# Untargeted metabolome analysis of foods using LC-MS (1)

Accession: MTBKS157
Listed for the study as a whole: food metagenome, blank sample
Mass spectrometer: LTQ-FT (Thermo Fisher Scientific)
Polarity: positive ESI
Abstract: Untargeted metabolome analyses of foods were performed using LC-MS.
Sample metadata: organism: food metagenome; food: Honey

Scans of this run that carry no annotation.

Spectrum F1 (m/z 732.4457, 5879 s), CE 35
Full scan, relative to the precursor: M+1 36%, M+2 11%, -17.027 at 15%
M/Z,Abund
507.221,0.13
508.335,0.05
611.213,0.52
612.313,0.70
715.280,0.84
716.310,1.00

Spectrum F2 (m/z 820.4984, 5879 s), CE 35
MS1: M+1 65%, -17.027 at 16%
M/Z,Abund
477.156,0.06
595.235,0.05
611.132,0.05
699.223,0.47
803.320,1.00

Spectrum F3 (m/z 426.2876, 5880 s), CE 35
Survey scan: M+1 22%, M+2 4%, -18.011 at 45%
M/Z,Abund
132.949,0.07
147.012,0.05
221.060,0.06
281.345,0.16
290.205,0.09
294.303,0.06
297.139,0.04
314.358,0.05
329.090,0.12
331.992,0.05
339.352,0.05
351.663,0.04
358.730,0.04
376.804,0.06
380.125,0.08
385.976,0.05
391.192,0.13
395.095,0.09
406.216,0.05
408.278,1.00
409.371,0.09
411.133,0.05

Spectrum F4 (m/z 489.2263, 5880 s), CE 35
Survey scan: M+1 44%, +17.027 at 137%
M/Z,Abund
203.056,0.09
209.191,0.10
211.100,0.07
215.081,0.06
228.996,0.28
264.747,0.09
275.057,0.07
293.138,0.45
301.119,0.06
323.265,0.06
325.310,0.10
331.316,0.08
369.191,0.64
383.251,1.00
385.270,0.06
390.234,0.08
438.229,0.10
439.145,0.12
444.328,0.07
445.421,0.08
470.479,0.09
471.347,0.41

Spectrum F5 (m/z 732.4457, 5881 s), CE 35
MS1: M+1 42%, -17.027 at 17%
M/Z,Abund
329.122,0.03
507.220,0.08
508.221,0.03
611.197,0.67
612.241,0.39
715.236,1.00
716.273,0.61

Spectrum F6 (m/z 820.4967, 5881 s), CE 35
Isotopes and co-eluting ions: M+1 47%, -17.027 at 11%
M/Z,Abund
373.174,0.05
477.405,0.07
595.210,0.05
697.151,0.03
699.315,0.51
715.050,0.05
803.251,1.00
803.944,0.11

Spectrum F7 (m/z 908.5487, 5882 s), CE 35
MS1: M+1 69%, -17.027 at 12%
M/Z,Abund
327.365,0.06
329.378,0.16
352.895,0.09
477.266,0.18
505.381,0.16
507.243,0.07
521.284,0.10
551.158,0.08
652.818,0.06
655.379,0.07
683.266,0.08
699.398,0.08
743.377,0.08
759.201,0.03
786.727,0.05
787.333,0.50
847.397,0.25
858.377,0.04
891.302,1.00

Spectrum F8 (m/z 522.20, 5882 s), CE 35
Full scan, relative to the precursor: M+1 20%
M/Z,Abund
371.243,0.25
373.728,0.42
480.498,0.32
486.172,0.42
490.563,0.20
491.249,1.00
503.738,0.42
505.145,0.74

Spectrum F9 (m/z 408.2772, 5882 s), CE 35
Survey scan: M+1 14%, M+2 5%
M/Z,Abund
161.067,0.09
171.175,0.09
174.976,0.18
185.019,0.07
190.954,0.10
195.981,0.11
242.302,0.11
260.056,0.07
262.984,0.06
265.104,0.13
281.250,0.09
285.240,0.12
329.191,0.09
332.301,0.08
334.171,0.07
337.340,0.07
341.152,0.07
359.014,0.30
372.790,0.31
377.287,0.22
390.324,1.00
391.136,0.14

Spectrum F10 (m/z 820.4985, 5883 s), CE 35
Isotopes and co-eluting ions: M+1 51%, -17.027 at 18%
M/Z,Abund
329.318,0.09
595.248,0.05
611.294,0.04
699.327,0.57
803.254,1.00

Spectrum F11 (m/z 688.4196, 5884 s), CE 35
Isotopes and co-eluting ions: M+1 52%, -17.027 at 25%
M/Z,Abund
463.244,0.08
567.164,0.67
670.516,0.07
671.320,1.00

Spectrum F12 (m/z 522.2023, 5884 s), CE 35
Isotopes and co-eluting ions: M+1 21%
M/Z,Abund
211.012,0.08
212.966,0.07
216.215,0.06
254.754,0.05
282.927,0.06
325.196,0.19
360.081,0.08
370.025,0.14
373.420,0.09
376.207,0.03
445.244,0.15
447.133,0.04
463.522,0.06
476.534,0.13
479.458,0.13
486.772,0.22
490.017,0.14
491.340,0.71
495.484,0.05
501.384,0.16
503.413,1.00
504.734,0.76

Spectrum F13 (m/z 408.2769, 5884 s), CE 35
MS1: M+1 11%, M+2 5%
M/Z,Abund
160.896,0.24
169.199,0.14
199.863,0.19
209.192,0.19
212.778,0.23
227.103,0.08
271.104,0.15
273.174,0.33
274.157,0.30
286.994,0.14
299.010,0.12
318.975,0.07
330.043,0.09
337.296,0.20
341.379,0.37
342.811,0.33
350.237,0.17
359.243,0.54
372.819,0.30
377.192,0.13
390.330,1.00
391.194,0.10

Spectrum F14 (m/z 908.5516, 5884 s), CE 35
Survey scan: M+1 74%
M/Z,Abund
329.218,0.18
463.241,0.08
477.152,0.06
521.063,0.04
655.427,0.04
681.711,0.03
683.231,0.04
785.084,0.03
786.861,0.09
787.506,0.31
802.920,0.04
891.206,1.00

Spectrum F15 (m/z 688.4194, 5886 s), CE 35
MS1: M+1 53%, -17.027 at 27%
M/Z,Abund
463.334,0.06
567.205,0.75
671.175,1.00

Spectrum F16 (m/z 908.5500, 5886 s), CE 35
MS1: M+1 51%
M/Z,Abund
270.991,0.06
311.045,0.07
329.235,0.16
338.899,0.10
349.100,0.17
373.202,0.22
401.185,0.18
441.382,0.20
463.013,0.05
477.229,0.47
567.426,0.12
593.271,0.13
609.714,0.06
699.524,0.07
715.415,0.11
742.778,0.11
770.073,0.06
785.138,0.15
787.230,0.73
873.381,0.08
890.708,0.46
891.422,1.00

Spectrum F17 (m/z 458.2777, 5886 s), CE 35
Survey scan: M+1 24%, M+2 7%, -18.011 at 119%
M/Z,Abund
151.011,0.06
169.102,0.14
187.115,0.06
192.775,0.08
199.199,0.09
205.075,0.09
206.951,0.06
257.169,0.08
258.220,0.07
271.016,0.05
295.292,0.06
299.275,0.07
311.159,0.06
355.234,0.04
367.393,0.07
398.482,0.06
405.257,0.05
417.245,0.08
426.914,0.10
439.197,0.51
440.325,1.00
441.288,0.50

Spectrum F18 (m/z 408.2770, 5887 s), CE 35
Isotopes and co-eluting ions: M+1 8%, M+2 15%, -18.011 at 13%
M/Z,Abund
131.065,0.57
236.232,0.92
255.117,0.52
257.103,0.44
258.811,0.99
267.038,0.19
293.148,0.56
318.145,0.47
337.108,0.57
355.330,0.95
359.208,0.81
372.737,1.00
374.221,0.79
377.190,0.22
390.663,0.94

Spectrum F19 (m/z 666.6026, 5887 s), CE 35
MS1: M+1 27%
M/Z,Abund
323.336,0.31
384.086,0.35
508.006,0.37
552.751,0.53
554.157,0.32
589.894,0.63
604.761,0.52
609.736,0.93
618.328,1.00
630.408,0.30
632.375,0.10
644.627,0.48
649.404,0.35

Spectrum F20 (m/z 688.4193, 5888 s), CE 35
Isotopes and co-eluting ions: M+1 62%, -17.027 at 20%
M/Z,Abund
463.170,0.09
567.262,0.86
671.217,1.00

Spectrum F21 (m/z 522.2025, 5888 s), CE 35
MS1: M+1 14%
M/Z,Abund
289.210,0.12
342.994,0.19
379.413,0.17
416.207,0.45
450.387,0.10
462.168,0.17
486.309,0.43
491.207,0.15
494.886,0.14
504.963,1.00
505.997,0.10

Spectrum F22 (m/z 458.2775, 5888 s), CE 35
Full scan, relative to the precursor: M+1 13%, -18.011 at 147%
M/Z,Abund
135.009,0.19
150.950,0.11
159.079,0.16
209.111,0.09
212.783,0.11
217.249,0.07
231.065,0.19
235.045,0.30
277.892,0.34
280.294,0.08
295.074,0.17
296.313,0.41
313.246,0.76
360.402,0.25
369.265,0.09
388.137,0.22
404.307,0.25
422.330,0.11
423.426,0.10
439.524,0.65
440.221,0.80
441.251,1.00

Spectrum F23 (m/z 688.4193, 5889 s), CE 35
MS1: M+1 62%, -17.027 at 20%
M/Z,Abund
463.170,0.05
464.168,0.03
567.329,0.30
568.273,0.52
671.223,0.42
672.225,1.00

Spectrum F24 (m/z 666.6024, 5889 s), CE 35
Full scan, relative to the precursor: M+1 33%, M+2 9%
M/Z,Abund
348.399,0.09
396.224,1.00
419.870,0.28
504.104,0.22
505.380,0.46
507.336,0.24
540.563,0.25
586.078,0.22
596.334,0.62
605.553,0.31
606.397,0.24
607.411,0.27
630.594,0.60
647.961,0.76
648.736,0.39
649.494,0.74

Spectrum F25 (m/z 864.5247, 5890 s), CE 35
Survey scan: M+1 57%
M/Z,Abund
265.146,0.04
310.126,0.04
327.086,0.04
373.430,0.06
463.401,0.04
477.513,0.07
521.140,0.04
549.042,0.04
639.270,0.11
743.412,0.63
847.375,1.00

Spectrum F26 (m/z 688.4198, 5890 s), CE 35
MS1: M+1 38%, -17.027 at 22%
M/Z,Abund
464.034,0.08
477.928,0.04
527.276,0.12
567.269,0.20
568.202,0.77
671.336,0.35
672.242,1.00

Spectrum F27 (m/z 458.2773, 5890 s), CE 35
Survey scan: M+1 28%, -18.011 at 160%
M/Z,Abund
173.148,0.45
178.195,0.07
186.841,0.10
194.179,0.20
204.835,0.07
207.106,0.19
209.269,0.07
215.001,0.22
263.126,0.08
276.222,0.10
310.314,0.09
340.070,0.18
351.299,0.12
367.186,0.15
389.092,0.07
404.289,0.13
412.096,0.10
413.354,0.19
426.428,0.09
427.492,0.07
440.406,1.00
441.427,0.59

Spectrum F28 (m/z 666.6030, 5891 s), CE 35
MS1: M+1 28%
M/Z,Abund
374.231,0.12
378.308,0.11
418.453,0.19
450.330,0.44
487.151,0.20
497.555,0.06
504.991,0.14
523.580,0.08
553.530,0.61
577.010,0.13
594.831,0.30
607.683,0.12
610.641,0.19
611.884,0.08
617.084,0.26
623.621,0.11
635.592,0.13
648.198,1.00
649.387,0.50

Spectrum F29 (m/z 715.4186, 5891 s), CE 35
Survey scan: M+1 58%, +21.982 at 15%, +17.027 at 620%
M/Z,Abund
327.251,0.04
357.321,0.06
373.364,0.07
403.208,0.03
435.349,0.04
449.093,0.06
507.323,0.12
521.354,0.03
611.253,1.00
645.240,0.03
697.568,0.21
698.233,0.08

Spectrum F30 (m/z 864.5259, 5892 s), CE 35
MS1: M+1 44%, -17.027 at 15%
M/Z,Abund
265.200,0.04
329.048,0.23
432.791,0.04
441.283,0.07
463.113,0.05
476.968,0.05
479.372,0.12
533.534,0.07
549.109,0.18
551.552,0.07
612.978,0.06
655.246,0.08
684.506,0.11
699.470,0.16
743.314,0.41
761.605,0.06
800.578,0.03
837.472,0.08
847.226,1.00

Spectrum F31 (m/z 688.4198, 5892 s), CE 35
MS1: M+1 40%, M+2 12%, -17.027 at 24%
M/Z,Abund
257.173,0.03
313.217,0.03
463.872,0.09
567.307,0.42
568.291,0.86
671.612,0.69
672.282,1.00

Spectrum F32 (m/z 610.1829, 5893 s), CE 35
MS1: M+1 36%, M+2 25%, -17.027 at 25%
M/Z,Abund
221.031,0.06
267.094,0.22
281.209,0.17
285.132,0.04
331.700,0.03
355.109,1.00
414.995,0.03
576.980,0.04

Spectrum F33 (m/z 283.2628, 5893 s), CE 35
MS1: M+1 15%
M/Z,Abund
97.009,0.03
108.921,0.06
114.888,0.06
120.968,0.05
122.927,0.04
125.032,0.03
135.092,0.14
143.184,0.04
151.057,0.07
154.996,0.05
163.080,0.04
169.101,0.08
187.819,0.03
195.112,0.03
199.179,0.04
223.231,0.08
225.108,0.16
227.259,0.05
241.266,0.04
247.111,0.36
265.247,1.00
266.271,0.06

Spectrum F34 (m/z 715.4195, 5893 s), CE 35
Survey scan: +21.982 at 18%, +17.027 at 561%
M/Z,Abund
251.010,0.03
358.347,0.03
367.271,0.08
375.365,0.04
507.142,0.09
567.290,0.05
570.510,0.06
611.317,1.00
660.872,0.03
697.055,0.16

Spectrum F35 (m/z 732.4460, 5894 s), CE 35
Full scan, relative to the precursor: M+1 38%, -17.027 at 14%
M/Z,Abund
477.272,0.03
507.250,0.10
611.289,0.92
715.209,1.00

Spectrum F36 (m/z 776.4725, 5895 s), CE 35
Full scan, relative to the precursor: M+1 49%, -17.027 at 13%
M/Z,Abund
329.172,0.04
551.225,0.08
655.302,0.56
758.625,0.05
759.313,1.00

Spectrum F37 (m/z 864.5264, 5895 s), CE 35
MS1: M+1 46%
M/Z,Abund
445.201,0.09
477.290,0.17
523.173,0.08
612.125,0.07
625.480,0.20
639.278,0.06
743.297,0.69
803.146,0.24
847.522,1.00

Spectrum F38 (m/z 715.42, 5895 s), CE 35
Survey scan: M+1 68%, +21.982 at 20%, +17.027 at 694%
M/Z,Abund
309.199,0.04
313.132,0.05
417.284,0.08
429.395,0.06
443.263,0.04
507.303,0.08
611.221,1.00
637.507,0.04
696.812,0.11
697.660,0.22
699.715,0.05

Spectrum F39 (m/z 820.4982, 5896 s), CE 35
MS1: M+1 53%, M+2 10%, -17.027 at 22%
M/Z,Abund
250.771,0.15
358.090,0.18
359.054,0.13
373.448,0.06
378.719,0.39
418.060,0.09
478.663,0.21
480.470,0.07
523.450,0.24
549.171,0.13
605.038,0.06
656.125,0.36
698.451,0.08
699.492,0.09
700.295,0.89
716.453,0.10
725.364,0.28
803.478,0.58
804.286,1.00

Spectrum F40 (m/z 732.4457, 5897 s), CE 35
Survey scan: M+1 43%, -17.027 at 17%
M/Z,Abund
507.324,0.17
611.212,0.97
714.751,0.18
715.383,1.00

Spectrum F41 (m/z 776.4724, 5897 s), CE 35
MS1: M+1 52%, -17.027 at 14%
M/Z,Abund
329.241,0.08
339.007,0.04
551.372,0.11
655.326,0.65
757.392,0.04
758.662,0.07
759.271,1.00

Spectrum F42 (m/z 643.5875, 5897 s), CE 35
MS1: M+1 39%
M/Z,Abund
214.255,0.21
257.283,0.10
305.171,0.19
336.387,0.09
370.970,0.28
380.185,0.23
389.821,0.07
391.391,0.36
456.526,0.07
458.048,0.09
468.388,0.20
479.320,0.08
508.162,0.21
543.616,0.10
555.173,0.14
590.670,0.17
597.445,0.10
602.297,0.11
611.969,0.40
624.529,0.22
625.670,1.00
627.940,0.12

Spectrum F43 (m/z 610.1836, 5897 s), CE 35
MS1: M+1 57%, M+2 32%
M/Z,Abund
220.997,0.04
267.098,0.23
281.154,0.10
355.187,1.00
371.135,0.09
401.233,0.03
509.810,0.05
549.375,0.04
591.453,0.16
592.712,0.06

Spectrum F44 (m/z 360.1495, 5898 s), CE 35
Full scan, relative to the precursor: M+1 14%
M/Z,Abund
163.052,0.04
179.072,0.04
180.029,0.06
193.238,0.04
207.138,0.04
225.137,0.07
251.247,0.17
252.171,0.05
265.218,0.05
275.153,0.08
288.858,0.10
311.166,0.03
324.897,1.00
329.067,0.05
341.328,0.52
342.219,0.63
342.969,0.06

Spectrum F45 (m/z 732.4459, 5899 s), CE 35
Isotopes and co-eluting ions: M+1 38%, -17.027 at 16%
M/Z,Abund
477.384,0.04
507.240,0.07
611.282,0.87
715.172,1.00

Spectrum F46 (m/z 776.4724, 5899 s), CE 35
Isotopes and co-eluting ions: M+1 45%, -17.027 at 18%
M/Z,Abund
329.228,0.04
373.194,0.04
477.204,0.08
550.981,0.06
567.078,0.04
655.226,0.61
730.785,0.03
757.906,0.03
759.297,1.00

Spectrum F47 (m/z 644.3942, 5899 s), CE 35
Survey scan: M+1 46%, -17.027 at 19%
M/Z,Abund
419.065,0.10
523.111,0.68
595.229,0.04
626.114,0.04
627.181,1.00

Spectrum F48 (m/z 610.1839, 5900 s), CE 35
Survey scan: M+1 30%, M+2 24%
M/Z,Abund
221.279,0.04
267.097,0.28
280.941,0.07
284.099,0.03
355.087,1.00
371.189,0.04
410.309,0.04
415.126,0.05
591.417,0.20
592.402,0.04

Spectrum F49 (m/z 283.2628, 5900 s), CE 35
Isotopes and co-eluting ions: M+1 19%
M/Z,Abund
115.119,0.08
121.034,0.10
135.111,0.04
137.001,0.06
143.069,0.05
149.050,0.09
191.119,0.03
195.164,0.05
207.012,0.05
224.878,0.08
228.999,0.03
241.132,0.04
242.005,0.03
265.290,1.00
266.319,0.03

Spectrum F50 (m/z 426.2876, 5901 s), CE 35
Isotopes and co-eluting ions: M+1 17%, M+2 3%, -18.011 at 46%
M/Z,Abund
133.078,0.19
135.038,0.16
189.072,0.06
237.171,0.12
245.041,0.06
247.990,0.08
263.005,0.10
264.985,0.10
267.285,0.06
281.017,0.10
304.102,0.10
314.017,0.08
353.383,0.10
372.145,0.06
381.183,0.07
382.679,0.08
385.118,0.12
390.472,0.29
391.363,0.06
398.423,0.07
407.912,1.00
409.320,0.37

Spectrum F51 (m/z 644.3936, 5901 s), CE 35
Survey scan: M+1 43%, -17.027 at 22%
M/Z,Abund
419.247,0.16
523.206,0.71
626.721,0.09
627.327,1.00

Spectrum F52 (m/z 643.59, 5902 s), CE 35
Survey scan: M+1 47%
M/Z,Abund
213.864,0.18
243.777,0.22
429.143,0.11
444.780,0.14
446.332,0.12
466.985,0.16
498.489,0.07
503.191,0.24
505.977,0.17
507.820,0.18
508.446,0.09
523.296,0.22
541.458,0.33
583.438,0.10
594.337,0.10
597.011,0.09
608.531,0.10
611.591,0.14
612.547,0.35
613.228,0.14
625.391,1.00
626.347,0.16

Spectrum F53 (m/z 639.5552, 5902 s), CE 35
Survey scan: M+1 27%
M/Z,Abund
187.077,0.10
286.850,0.08
288.115,0.09
303.195,0.08
354.154,0.08
369.313,0.12
373.459,0.19
389.461,0.88
406.680,0.12
429.941,0.11
431.275,0.06
435.853,0.11
439.486,0.05
469.336,0.06
479.542,0.11
565.479,0.10
593.462,0.13
594.084,0.06
604.378,0.11
608.389,0.13
611.965,0.06
621.551,1.00

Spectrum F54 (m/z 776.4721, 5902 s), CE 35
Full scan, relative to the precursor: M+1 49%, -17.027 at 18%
M/Z,Abund
416.989,0.06
478.387,0.04
552.133,0.10
612.586,0.07
655.165,0.15
656.389,0.58
740.841,0.03
759.093,0.26
760.318,1.00

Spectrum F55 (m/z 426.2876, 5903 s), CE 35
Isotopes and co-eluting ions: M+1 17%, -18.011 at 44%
M/Z,Abund
138.976,0.05
146.991,0.04
158.892,0.07
173.160,0.03
191.142,0.03
193.048,0.05
229.974,0.04
236.180,0.04
273.094,0.12
289.142,0.04
334.082,0.06
337.298,0.05
339.128,0.05
353.231,0.04
357.284,0.08
358.973,0.03
378.076,0.06
380.080,0.12
381.323,0.04
408.248,1.00
409.448,0.05
416.674,0.05

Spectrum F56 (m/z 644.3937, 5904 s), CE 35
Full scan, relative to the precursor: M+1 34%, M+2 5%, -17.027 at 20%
M/Z,Abund
419.142,0.09
522.667,0.08
523.299,0.59
627.088,1.00
627.903,0.05

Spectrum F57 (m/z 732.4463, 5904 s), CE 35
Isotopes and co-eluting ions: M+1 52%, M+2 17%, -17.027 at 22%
M/Z,Abund
329.323,0.03
330.257,0.08
507.178,0.13
508.431,0.05
551.090,0.05
611.122,0.78
612.253,0.64
643.184,0.03
715.254,1.00
716.329,0.67

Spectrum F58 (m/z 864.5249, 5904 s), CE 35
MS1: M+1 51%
M/Z,Abund
330.846,0.11
353.149,0.05
354.125,0.04
373.272,0.03
418.200,0.09
432.417,0.06
487.232,0.07
639.388,0.06
665.398,0.03
686.753,0.04
700.406,0.09
709.908,0.09
742.437,0.05
743.162,0.42
744.195,0.46
751.656,0.03
786.035,0.08
815.677,0.14
828.842,0.04
847.336,0.99
848.476,1.00

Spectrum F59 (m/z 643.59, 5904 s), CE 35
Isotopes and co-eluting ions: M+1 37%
M/Z,Abund
311.342,0.06
316.234,0.07
335.004,0.11
374.235,0.12
389.092,0.12
399.856,0.12
401.235,0.08
419.481,0.03
481.521,0.10
489.225,0.06
519.768,0.13
533.542,0.05
571.143,0.09
582.989,0.05
593.457,0.09
594.232,0.16
608.243,0.13
625.572,1.00

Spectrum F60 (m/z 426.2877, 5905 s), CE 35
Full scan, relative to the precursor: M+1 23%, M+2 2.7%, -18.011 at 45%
M/Z,Abund
136.933,0.09
144.921,0.04
169.137,0.04
182.818,0.10
187.150,0.07
197.220,0.05
209.091,0.06
225.010,0.10
250.944,0.03
267.054,0.07
269.139,0.05
306.088,0.04
312.327,0.05
333.210,0.06
339.412,0.03
357.231,0.07
363.353,0.12
366.275,0.09
390.269,0.09
391.244,0.16
408.132,1.00
409.446,0.04

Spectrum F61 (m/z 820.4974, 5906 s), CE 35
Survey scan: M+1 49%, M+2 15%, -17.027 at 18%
M/Z,Abund
329.278,0.03
567.221,0.03
595.123,0.05
611.265,0.04
655.366,0.04
699.191,0.62
699.794,0.05
759.310,0.04
803.298,1.00

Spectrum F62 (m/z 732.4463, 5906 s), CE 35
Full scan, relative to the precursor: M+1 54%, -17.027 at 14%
M/Z,Abund
478.316,0.05
507.419,0.05
611.225,0.51
612.359,0.38
697.610,0.04
715.237,1.00
716.255,0.58

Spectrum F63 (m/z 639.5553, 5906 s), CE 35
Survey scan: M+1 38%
M/Z,Abund
194.116,0.06
219.275,0.09
221.259,0.06
281.111,0.10
301.169,0.05
353.163,0.05
359.324,0.08
370.309,0.06
371.294,0.13
373.189,0.05
387.360,0.09
389.365,0.41
406.932,0.29
438.415,0.06
470.528,0.05
491.212,0.16
509.269,0.05
519.208,0.12
567.792,0.10
611.562,0.25
621.595,1.00
622.312,0.07
